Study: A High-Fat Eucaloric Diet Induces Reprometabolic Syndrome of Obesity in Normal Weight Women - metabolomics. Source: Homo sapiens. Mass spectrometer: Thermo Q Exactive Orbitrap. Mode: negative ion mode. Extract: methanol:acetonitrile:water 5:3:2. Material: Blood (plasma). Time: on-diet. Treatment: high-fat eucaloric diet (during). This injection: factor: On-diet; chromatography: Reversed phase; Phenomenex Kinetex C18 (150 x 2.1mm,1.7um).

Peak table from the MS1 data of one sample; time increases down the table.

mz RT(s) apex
92.927 43 6.6e4
212.020 43 5.2e4
138.986 43 3.0e4
153.066 43 2.6e4
122.024 43 2.5e4
159.014 43 2.1e4
361.959 43 2.0e4
330.034 43 2.0e4
156.924 43 1.9e4
306.961 43 1.7e4
110.992 43 1.7e4
443.920 43 1.6e4
246.940 43 1.6e4
369.983 43 1.6e4
99.005 43 1.3e5
160.061 43 6.6e4
403.926 43 5.9e4
98.965 43 5.7e4
116.923 43 3.7e4
325.982 43 3.6e4
198.954 43 3.5e4
152.886 43 3.4e4
79.029 43 3.3e4
383.987 43 3.1e4
109.994 43 2.6e4
124.039 43 2.2e4
108.044 43 2.0e4
214.939 43 1.9e4
127.977 43 1.8e4
108.995 44 4.5e5
176.043 44 1.1e5
148.988 44 7.2e4
158.892 44 6.6e4
74.960 44 6.0e4
316.890 44 2.9e4
118.950 44 2.6e4
88.976 44 2.3e4
146.024 44 2.1e4
403.959 44 2.1e4
252.039 44 1.8e4
461.965 44 1.7e4
145.050 44 1.7e4
136.898 44 1.7e4
76.969 44 2.9e5
95.979 44 2.3e5
85.039 44 2.2e5
115.919 44 2.1e5
216.853 44 2.0e5
96.976 44 1.6e5
100.984 44 1.5e5
150.889 44 1.2e5
164.895 44 6.9e4
156.998 44 6.2e4
186.973 44 5.6e4
111.055 44 5.0e4
118.898 44 4.7e4
187.009 44 4.3e4
196.894 44 4.2e4
129.066 44 3.7e4
96.983 44 3.6e4
118.941 44 3.1e4
133.922 44 2.9e4
152.970 44 2.7e4
174.076 44 2.4e4
236.992 44 2.4e4
117.003 44 2.3e4
194.981 44 2.2e4
144.974 44 2.0e4
122.966 44 1.8e4
169.080 44 1.7e4
149.046 44 1.7e4
77.968 44 1.6e4
168.910 45 2.5e4
176.883 45 1.7e4
217.854 45 5.1e4
214.859 45 2.7e4
91.029 47 1.6e5
132.922 47 2.2e5
96.976 47 1.2e5
192.911 47 6.5e4
154.935 47 2.6e4
195.905 48 1.9e5
200.858 48 2.6e4
208.961 48 1.9e4
263.104 48 1.6e4
167.107 49 1.8e4
210.900 49 1.7e4
168.077 49 2.0e5
170.079 49 3.1e4
135.030 50 4.9e4
226.075 50 4.3e4
198.074 50 4.3e4
196.885 50 3.1e4
130.091 50 2.4e4
239.871 50 2.2e4
212.090 50 1.8e4
129.018 50 1.9e4
174.933 50 1.7e4
174.886 51 4.9e4
238.870 51 4.3e4
222.976 51 3.3e4
196.905 51 2.1e4
174.946 53 1.2e5
212.002 53 1.0e5
294.831 53 8.4e4
141.985 53 3.6e4
138.889 53 2.0e4
171.040 53 1.8e4
174.055 56 4.4e4
116.924 58 5.7e4
116.923 58 6.3e4
130.956 58 4.7e4
132.953 58 2.1e4
117.066 58 6.2e4
94.003 58 3.0e4
180.041 58 2.1e4
153.018 59 3.2e4
230.916 59 1.8e4
196.902 60 3.7e4
203.001 61 2.0e5
97.003 61 4.9e4
90.008 61 2.9e4
109.003 61 2.7e4
140.034 61 2.0e4
191.057 61 1.9e4
110.974 61 1.7e4
123.030 61 1.7e4
127.014 62 4.9e4
84.019 62 4.4e4
153.030 62 3.2e4
271.941 62 2.6e4
94.976 62 2.2e4
157.005 62 2.2e4
177.077 62 1.7e4
116.961 62 2.5e4
220.960 63 3.7e4
66.008 63 2.9e4
121.051 63 2.3e4
112.014 63 2.0e4
154.025 63 2.0e4
222.955 63 1.6e4
106.040 64 4.5e5
92.024 64 3.8e5
118.926 64 2.6e5
118.931 64 7.9e4
151.050 64 4.8e4
136.990 64 4.1e4
126.018 64 3.9e4
104.024 64 3.3e4
137.046 64 3.0e4
156.040 64 3.0e4
142.982 64 2.7e4
139.014 64 2.7e4
133.051 64 2.5e4
113.071 64 2.4e4
69.016 64 2.4e4
67.029 64 2.2e4
149.035 64 2.2e4
160.938 64 2.0e4
163.952 64 1.9e4
161.011 64 1.7e4
206.944 64 1.7e4
184.072 64 1.6e4
167.057 64 1.6e4
136.936 64 1.6e4
131.035 65 2.6e4
290.894 65 1.6e4
136.014 66 1.9e4
194.056 66 2.7e4
236.971 66 2.6e4
167.046 66 2.2e4
204.063 66 2.5e4
115.014 67 6.2e4
107.043 67 2.6e4
106.013 67 2.0e4
104.017 67 1.8e4
131.035 67 1.8e4
162.030 67 1.8e4
234.872 68 3.2e4
147.044 69 2.8e4
165.074 69 1.2e5
232.059 69 2.5e4
118.926 70 2.3e5
114.030 70 2.8e4
100.998 72 2.2e5
124.014 72 4.7e4
310.902 72 2.6e4
260.060 72 2.0e4
214.072 72 1.9e4
122.035 72 2.4e5
83.026 72 1.6e4
232.925 72 8.0e4
275.881 72 1.8e4
154.946 74 2.6e5
118.926 74 2.5e5
173.957 74 2.1e5
174.954 74 1.6e5
96.976 74 1.4e5
232.979 74 8.0e4
240.871 74 5.5e4
